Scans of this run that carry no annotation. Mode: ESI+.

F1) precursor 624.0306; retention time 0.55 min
477.9867 / 50
540.0038 / 115
558.0140 / 38
622.0284 / 1000

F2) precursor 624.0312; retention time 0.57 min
393.9687 / 32
477.9867 / 45
540.0042 / 121
558.0142 / 34
622.0286 / 1000

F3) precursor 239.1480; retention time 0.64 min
107.0605 / 278
121.1000 / 119
131.0579 / 102
146.9964 / 143
147.9951 / 113
151.0894 / 132
156.0029 / 1000
164.9835 / 104
165.0076 / 306
168.0097 / 113
179.9310 / 108
184.0753 / 110
185.0797 / 160
186.9325 / 133
194.9357 / 121
219.0400 / 203
219.0760 / 140
220.0500 / 133

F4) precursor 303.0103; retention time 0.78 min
107.0608 / 170
108.0696 / 264
158.0670 / 126
159.0781 / 116
169.0632 / 119
170.0731 / 146
185.0801 / 940
186.0890 / 1000
187.0890 / 246
188.0998 / 155
204.0316 / 374
206.0291 / 140
219.0386 / 156
221.0576 / 584
222.0576 / 188
223.0531 / 362
224.0622 / 222
263.9017 / 162

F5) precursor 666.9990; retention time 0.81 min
164.9131 / 62
191.9802 / 58
318.9650 / 69
351.9800 / 64
353.9593 / 105
454.8117 / 77
477.9877 / 83
492.3203 / 74
515.2149 / 62
517.9987 / 68
540.0005 / 68
558.0211 / 123
574.9233 / 56
602.0167 / 107
621.4694 / 60
622.0265 / 1000
623.0268 / 242
624.0289 / 79

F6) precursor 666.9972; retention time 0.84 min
177.0202 / 50
226.9672 / 50
235.9147 / 43
246.9369 / 50
303.0135 / 41
334.9389 / 52
353.9705 / 58
363.7986 / 43
462.1021 / 42
477.9739 / 43
488.0954 / 42
539.9987 / 183
541.0101 / 46
564.1174 / 51
602.0214 / 74
621.0781 / 41
622.0272 / 1000
623.0312 / 172

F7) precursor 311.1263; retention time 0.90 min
114.0911 / 344
141.0524 / 169
150.0544 / 331
152.0382 / 361
159.0618 / 389
170.0488 / 472
186.0200 / 276
187.0217 / 133
188.0573 / 267
198.0432 / 1000
198.0934 / 564
206.0699 / 220
216.0536 / 916
217.0538 / 149
234.0639 / 496
281.0932 / 457
282.0949 / 129
299.1043 / 587

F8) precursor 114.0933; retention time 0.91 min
89.0357 / 41
96.0812 / 295
97.0654 / 75
97.0835 / 92
98.0628 / 47
98.9885 / 39
99.0163 / 34
100.0754 / 54
114.0916 / 1000

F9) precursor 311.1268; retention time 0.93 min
96.0814 / 177
114.0917 / 1000
115.0948 / 177
150.0565 / 361
152.0377 / 385
159.0613 / 566
170.0491 / 412
186.0207 / 251
188.0584 / 246
198.0432 / 906
198.0935 / 746
204.0294 / 195
216.0529 / 872
234.0632 / 428
281.0924 / 625
283.0940 / 157
299.1029 / 696
300.1059 / 226

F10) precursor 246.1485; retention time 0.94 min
96.0798 / 65
114.0926 / 117
133.0631 / 130
136.0739 / 491
142.0700 / 457
151.0751 / 1000
152.0374 / 286
152.0746 / 48
153.0411 / 38
153.0744 / 35
160.0799 / 437
161.0803 / 41
170.0486 / 608
171.0504 / 81
188.0588 / 315
190.1067 / 35
199.1102 / 69
206.0699 / 76

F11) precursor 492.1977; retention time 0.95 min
152.0369 / 132
170.0474 / 218
172.0437 / 1000
190.0549 / 905
191.0578 / 117
208.0645 / 625
265.1207 / 176
266.0294 / 385
283.1315 / 543
284.0397 / 462
285.1268 / 775
286.1297 / 109
301.1414 / 184
302.0506 / 487
303.1378 / 729
304.1409 / 106
379.1131 / 423
397.1242 / 427

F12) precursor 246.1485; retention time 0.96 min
96.0804 / 51
114.0909 / 61
133.0640 / 157
136.0735 / 453
142.0703 / 301
151.0753 / 1000
152.0376 / 251
153.0395 / 45
153.0719 / 42
160.0798 / 274
170.0488 / 485
171.0506 / 48
188.0593 / 410
189.0609 / 36
199.1137 / 63
206.0686 / 84

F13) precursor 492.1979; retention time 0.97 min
152.0374 / 119
170.0479 / 231
172.0435 / 1000
190.0544 / 824
208.0651 / 629
265.1203 / 229
266.0309 / 366
266.1238 / 124
283.1316 / 473
284.0408 / 483
284.1333 / 123
285.1281 / 842
286.1307 / 142
301.1425 / 301
302.0515 / 463
303.1375 / 905
379.1136 / 477
397.1247 / 231

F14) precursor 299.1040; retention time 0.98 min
114.0927 / 196
133.0646 / 199
142.0690 / 303
151.0757 / 1000
152.0390 / 114
155.0748 / 65
160.0811 / 252
170.0492 / 205
171.0289 / 88
186.0179 / 97
188.0578 / 206
196.0157 / 78
198.0146 / 71
231.0243 / 69
246.1459 / 68
254.0755 / 66
281.0928 / 67
283.1318 / 91

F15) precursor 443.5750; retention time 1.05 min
170.0262 / 336
171.0289 / 145
188.0355 / 220
214.0146 / 343
215.0207 / 210
216.0132 / 134
232.0257 / 260
233.0339 / 211
281.0909 / 357
282.0959 / 405
283.0945 / 404
284.0974 / 205
285.0878 / 224
299.1043 / 844
300.1066 / 1000
301.1063 / 620
328.1031 / 275
329.1015 / 193

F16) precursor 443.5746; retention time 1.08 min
170.0263 / 430
188.0334 / 308
214.0134 / 284
215.0208 / 148
232.0268 / 483
233.0338 / 186
268.9394 / 147
281.0926 / 438
282.0959 / 630
283.0942 / 540
285.0884 / 161
299.1037 / 742
300.1070 / 1000
301.1054 / 540
302.1067 / 152
303.0976 / 150
327.0991 / 189
328.1026 / 268

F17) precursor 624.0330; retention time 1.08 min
477.9876 / 51
540.0049 / 119
558.0154 / 35
622.0287 / 1000

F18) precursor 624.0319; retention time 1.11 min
393.9683 / 32
477.9868 / 40
540.0039 / 114
558.0151 / 37
622.0284 / 1000

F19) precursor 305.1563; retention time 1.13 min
114.0912 / 87
133.0650 / 140
142.0704 / 140
151.0748 / 1000
152.0390 / 137
152.0739 / 65
153.0691 / 48
160.0798 / 466
170.0475 / 246
188.0576 / 128
190.1098 / 56
193.1181 / 49
199.1132 / 339
206.0679 / 72
210.1186 / 68
265.1230 / 61
283.1319 / 58
305.1561 / 297

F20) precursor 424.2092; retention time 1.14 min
152.0368 / 56
170.0474 / 116
188.0593 / 31
198.0432 / 1000
199.0458 / 51
216.0540 / 950
217.0557 / 98
218.0563 / 36
234.0642 / 318
311.1263 / 233
312.1314 / 53
329.1377 / 54

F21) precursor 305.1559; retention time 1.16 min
50.0337 / 68
114.0922 / 65
133.0646 / 166
142.0710 / 309
144.0633 / 152
148.0098 / 70
151.0212 / 70
151.0744 / 1000
152.0383 / 156
152.0750 / 173
160.0799 / 401
170.0494 / 214
171.0549 / 72
172.0454 / 74
199.1125 / 582
206.0724 / 78
289.1489 / 79
305.1567 / 438

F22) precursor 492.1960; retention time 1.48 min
145.0979 / 140
170.0503 / 206
172.0432 / 792
190.0537 / 1000
206.0716 / 162
208.0641 / 509
244.8827 / 235
246.2377 / 158
283.1306 / 553
284.0430 / 312
284.1337 / 149
285.1248 / 531
301.1386 / 204
302.0491 / 408
303.1420 / 513
321.1555 / 186
379.1134 / 395
397.1190 / 447

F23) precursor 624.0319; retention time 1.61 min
393.9694 / 32
475.9911 / 32
477.9869 / 47
540.0040 / 130
558.0131 / 37
622.0283 / 1000

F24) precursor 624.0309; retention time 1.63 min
455.9850 / 30
475.9915 / 32
477.9867 / 50
540.0041 / 116
558.0131 / 44
622.0286 / 1000

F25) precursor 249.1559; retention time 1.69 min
109.1030 / 89
114.9811 / 86
115.9607 / 250
118.0622 / 87
121.0681 / 90
133.0978 / 107
133.9670 / 211
136.0735 / 1000
137.0782 / 87
138.0972 / 121
138.9793 / 103
139.0098 / 106
151.1090 / 95
163.0271 / 98
170.0760 / 112
195.0995 / 95
200.8750 / 84
206.8776 / 92

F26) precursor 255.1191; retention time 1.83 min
111.9849 / 125
131.0010 / 115
139.0262 / 110
140.9939 / 149
150.0553 / 112
165.0663 / 110
168.8831 / 110
170.0266 / 1000
171.0323 / 262
172.0832 / 120
185.0107 / 104
186.0225 / 184
188.0408 / 396
189.0392 / 172
204.0375 / 149
214.0102 / 155
225.0786 / 123
251.9506 / 142

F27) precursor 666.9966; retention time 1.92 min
105.0329 / 135
179.0758 / 119
251.9443 / 99
274.8401 / 135
288.9290 / 101
341.9319 / 113
351.0709 / 120
353.9614 / 110
394.9708 / 112
417.2283 / 115
495.1385 / 112
515.9148 / 112
526.1188 / 101
603.0262 / 135
622.0230 / 1000
622.1074 / 97
623.0248 / 264
624.0292 / 127

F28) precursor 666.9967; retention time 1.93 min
213.9851 / 79
269.9421 / 86
273.2901 / 73
326.9955 / 76
382.9945 / 76
415.9827 / 106
455.9926 / 82
475.9886 / 85
477.9784 / 85
516.1586 / 77
519.9883 / 79
540.0125 / 113
558.0098 / 118
570.0202 / 73
593.8361 / 76
602.0154 / 118
622.0251 / 1000
623.0250 / 139

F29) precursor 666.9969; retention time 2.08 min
183.0663 / 112
198.0454 / 112
223.0938 / 99
249.9101 / 109
277.0125 / 97
285.1268 / 153
325.9969 / 141
334.2128 / 116
363.2111 / 106
413.8527 / 139
426.3683 / 129
475.9878 / 158
547.7144 / 107
551.8484 / 97
621.5289 / 101
622.0269 / 1000
623.0269 / 180
624.0290 / 104

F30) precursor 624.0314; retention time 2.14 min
393.9690 / 33
475.9908 / 31
477.9879 / 54
540.0036 / 122
558.0151 / 39
622.0291 / 1000

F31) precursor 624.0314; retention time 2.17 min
477.9868 / 47
540.0046 / 107
558.0137 / 41
622.0287 / 1000

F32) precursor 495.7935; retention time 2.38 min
130.0865 / 182
161.0901 / 185
171.0766 / 270
183.1106 / 177
185.0896 / 454
187.1417 / 199
189.0860 / 491
199.1804 / 1000
201.1216 / 185
226.1196 / 350
227.1736 / 211
244.1299 / 224
254.1126 / 298
261.1555 / 286
272.1241 / 393
346.1719 / 191
355.1609 / 318
373.1677 / 374

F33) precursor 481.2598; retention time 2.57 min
123.0446 / 78
172.0457 / 81
173.1252 / 138
194.0847 / 84
199.0677 / 91
211.1480 / 82
213.0400 / 83
224.1046 / 81
226.1535 / 97
232.8686 / 73
247.0683 / 75
287.1916 / 74
301.2240 / 79
347.9531 / 74
381.1684 / 74
435.1890 / 82
437.3354 / 76
481.2583 / 1000

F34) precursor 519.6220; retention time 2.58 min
104.0536 / 189
129.1027 / 649
130.0450 / 165
133.0860 / 1000
146.0617 / 292
158.0931 / 188
171.0828 / 161
175.1240 / 364
177.1120 / 521
183.1492 / 212
189.0836 / 280
199.0687 / 178
221.1367 / 379
265.1671 / 246
330.1666 / 206
359.2392 / 182
470.3170 / 178
503.3041 / 220

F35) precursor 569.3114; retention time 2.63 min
129.1028 / 66
135.0589 / 54
169.1363 / 104
201.1193 / 58
223.0257 / 83
245.0509 / 65
255.1188 / 55
279.1220 / 65
296.1090 / 48
313.1541 / 70
315.0722 / 68
327.1035 / 59
338.0834 / 50
344.1456 / 66
347.1238 / 66
359.1316 / 49
503.1990 / 58
569.3108 / 1000

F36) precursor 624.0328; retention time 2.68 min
477.9884 / 45
540.0057 / 125
558.0167 / 38
622.0294 / 1000

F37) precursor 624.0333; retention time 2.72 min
475.9942 / 33
477.9891 / 47
540.0062 / 112
558.0158 / 40
622.0304 / 1000

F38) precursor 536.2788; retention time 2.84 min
120.0795 / 476
133.0859 / 272
155.1021 / 264
177.1110 / 289
187.1039 / 224
193.1140 / 312
206.0970 / 375
219.0510 / 276
221.1383 / 329
245.1208 / 231
251.1234 / 1000
253.1343 / 231
267.0467 / 216
282.1442 / 296
293.1344 / 363
349.2006 / 296
361.1247 / 219
446.2613 / 541

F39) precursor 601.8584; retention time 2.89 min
102.0673 / 322
124.0799 / 188
133.0862 / 1000
134.0918 / 289
144.0786 / 451
146.0955 / 326
155.0980 / 331
177.1127 / 768
196.1074 / 214
199.1312 / 225
209.0948 / 272
213.0845 / 235
239.1302 / 207
255.1162 / 258
261.1572 / 404
295.1611 / 188
344.2118 / 190
387.1967 / 392

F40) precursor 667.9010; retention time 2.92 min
102.0682 / 251
124.0835 / 245
133.0868 / 1000
144.0810 / 200
155.1025 / 303
159.0962 / 115
166.0902 / 313
177.1131 / 694
181.0837 / 100
184.0865 / 129
188.1050 / 200
221.1409 / 205
265.1708 / 148
305.1335 / 102
325.1625 / 102
353.2170 / 117
385.1825 / 131
622.0399 / 173

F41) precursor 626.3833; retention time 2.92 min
133.0877 / 31
393.9722 / 39
415.9746 / 32
478.9936 / 64
479.9855 / 43
540.0107 / 43
541.0158 / 102
542.0121 / 45
559.0255 / 36
560.0246 / 30
622.0360 / 44
623.0364 / 1000
624.0388 / 341

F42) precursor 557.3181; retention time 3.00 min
102.0675 / 347
124.0779 / 286
133.0852 / 1000
144.0762 / 523
146.0907 / 172
159.0983 / 146
168.1121 / 225
177.1129 / 737
182.0578 / 242
183.0643 / 161
184.0742 / 136
188.1025 / 210
193.0844 / 157
195.1003 / 149
218.0964 / 157
285.0993 / 142
481.2614 / 193
555.6294 / 214

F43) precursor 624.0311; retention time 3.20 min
393.9704 / 31
455.9856 / 31
475.9915 / 35
477.9877 / 53
540.0040 / 135
558.0134 / 45
622.0285 / 1000

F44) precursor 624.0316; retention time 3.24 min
393.9684 / 35
475.9912 / 34
477.9872 / 53
540.0043 / 113
558.0145 / 39
622.0286 / 1000
624.0309 / 34

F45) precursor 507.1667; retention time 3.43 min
105.0706 / 117
133.0648 / 1000
134.0692 / 161
189.0218 / 559
207.0312 / 748
225.0434 / 669
243.0535 / 620
282.0683 / 263
283.0743 / 125
284.0839 / 109
285.0558 / 118
300.0775 / 127
310.0630 / 141
328.0756 / 150
339.0895 / 134
357.0993 / 155
372.0670 / 140
375.1077 / 341

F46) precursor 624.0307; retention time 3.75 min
393.9688 / 31
477.9873 / 51
540.0043 / 127
558.0138 / 43
622.0287 / 1000

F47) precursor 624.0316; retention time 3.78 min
393.9693 / 36
477.9877 / 53
540.0040 / 112
558.0145 / 45
622.0283 / 1000

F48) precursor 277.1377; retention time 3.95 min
91.0528 / 61
105.0684 / 85
107.0890 / 55
116.0588 / 54
119.0869 / 125
150.0659 / 78
151.1470 / 72
152.0373 / 58
157.0858 / 66
170.9515 / 56
193.9055 / 75
219.1221 / 56
222.1099 / 66
231.0467 / 56
249.1194 / 58
257.1265 / 64
257.2668 / 65
277.1367 / 1000

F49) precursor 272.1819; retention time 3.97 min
107.0843 / 66
109.0998 / 272
111.0804 / 142
121.1005 / 64
125.0944 / 162
135.0787 / 239
137.0948 / 146
139.0741 / 277
149.1302 / 291
151.1461 / 431
153.0896 / 132
167.1409 / 262
177.1230 / 62
191.1396 / 117
193.1547 / 69
195.1357 / 1000
196.1379 / 189
255.1531 / 84

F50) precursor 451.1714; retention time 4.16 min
108.0944 / 118
133.0650 / 540
134.0667 / 490
134.0919 / 132
138.0624 / 106
177.0561 / 117
205.1546 / 104
207.0981 / 158
212.0995 / 106
219.9788 / 118
270.9492 / 106
314.1945 / 120
335.2171 / 156
337.0237 / 128
391.2823 / 115
393.0845 / 131
449.2870 / 126
451.1673 / 1000

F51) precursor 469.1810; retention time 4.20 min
114.0899 / 111
119.0840 / 107
133.0667 / 199
170.1255 / 107
195.1009 / 147
207.0409 / 111
223.1328 / 124
269.0473 / 117
277.1718 / 107
279.1559 / 124
281.1705 / 174
319.1126 / 176
336.6926 / 109
356.8040 / 122
375.9708 / 119
416.3765 / 109
451.1693 / 126
469.1814 / 1000

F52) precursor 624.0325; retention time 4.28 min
475.9911 / 35
477.9884 / 56
540.0047 / 134
558.0152 / 39
622.0288 / 1000

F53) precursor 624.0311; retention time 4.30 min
393.9694 / 32
455.9857 / 30
477.9871 / 38
540.0042 / 115
558.0146 / 34
622.0286 / 1000

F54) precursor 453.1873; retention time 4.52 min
105.0676 / 29
119.0816 / 23
133.0651 / 119
147.0297 / 24
169.0461 / 48
195.1359 / 22
196.0338 / 24
219.1753 / 53
235.1799 / 27
240.7267 / 22
243.0515 / 28
269.1006 / 23
277.0693 / 23
319.1195 / 22
336.0803 / 22
355.0940 / 22
451.2711 / 24
453.1868 / 1000

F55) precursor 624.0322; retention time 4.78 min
393.9699 / 32
455.9849 / 32
475.9919 / 33
477.9875 / 41
540.0048 / 133
558.0149 / 36
622.0289 / 1000

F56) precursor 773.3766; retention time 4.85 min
119.0856 / 49
175.0164 / 168
231.0796 / 36
275.0687 / 70
331.1282 / 1000
332.1307 / 282
333.1359 / 36
387.1908 / 839
388.1945 / 89
435.0941 / 31
437.1902 / 44
438.1952 / 31

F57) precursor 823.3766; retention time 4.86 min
409.1767 / 109
437.1920 / 1000
438.1947 / 348
439.2006 / 71
453.2034 / 41

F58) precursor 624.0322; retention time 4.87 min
393.9686 / 33
477.9882 / 50
540.0035 / 144
558.0147 / 43
622.0286 / 1000

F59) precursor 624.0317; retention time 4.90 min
393.9686 / 32
477.9878 / 53
540.0049 / 123
558.0152 / 42
622.0283 / 1000

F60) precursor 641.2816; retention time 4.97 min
119.0857 / 405
135.0780 / 155
166.0383 / 395
169.0518 / 173
175.0421 / 269
203.0193 / 190
233.0734 / 552
236.0839 / 329
242.0776 / 316
259.0568 / 171
275.0443 / 153
300.1106 / 1000
367.1453 / 505
367.6504 / 313
434.6757 / 165
437.1935 / 498
438.1938 / 256
602.0232 / 145

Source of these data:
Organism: Homo sapiens
Instrument: maXis
Preparation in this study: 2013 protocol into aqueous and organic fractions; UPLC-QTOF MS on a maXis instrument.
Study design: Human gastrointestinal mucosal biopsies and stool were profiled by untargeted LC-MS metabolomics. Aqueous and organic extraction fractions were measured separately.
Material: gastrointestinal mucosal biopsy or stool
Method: organic extract, maXis
Dataset: Human dataset
